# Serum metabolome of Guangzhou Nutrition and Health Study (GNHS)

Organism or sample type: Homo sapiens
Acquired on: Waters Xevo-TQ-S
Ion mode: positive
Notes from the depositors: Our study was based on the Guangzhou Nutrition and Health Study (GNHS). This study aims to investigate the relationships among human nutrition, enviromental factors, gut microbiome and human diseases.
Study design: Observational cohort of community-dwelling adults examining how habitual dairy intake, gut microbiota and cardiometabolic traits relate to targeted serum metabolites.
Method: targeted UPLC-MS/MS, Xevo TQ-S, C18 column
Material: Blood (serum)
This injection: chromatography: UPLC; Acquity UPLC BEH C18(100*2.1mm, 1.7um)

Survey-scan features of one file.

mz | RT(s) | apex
131.900 | 302 | 2.4e4
384.200 | 306 | 1.3e4
546.200 | 307 | 1.8e5
131.900 | 310 | 1.0e4
381.200 | 311 | 1.1e6
384.200 | 316 | 1.2e7
560.200 | 316 | 5.9e4
343.100 | 319 | 4.0e3
287.800 | 320 | 7.5e3
446.200 | 321 | 5.3e3
287.800 | 323 | 6.1e3
131.900 | 324 | 1.4e4
343.100 | 325 | 1.4e4
287.800 | 329 | 7.9e3
560.200 | 331 | 3.1e4
384.200 | 333 | 1.8e5
287.800 | 336 | 4.3e3
321.100 | 336 | 2.4e3
446.200 | 336 | 7.4e4
131.900 | 336 | 1.4e4
315.100 | 339 | 3.2e6
131.900 | 340 | 1.0e4
405.100 | 341 | 4.7e5
384.200 | 342 | 6.8e4
381.200 | 343 | 3.9e3
287.800 | 348 | 2.8e4
131.900 | 354 | 1.2e4
384.200 | 356 | 9.7e3
381.200 | 357 | 5.4e3
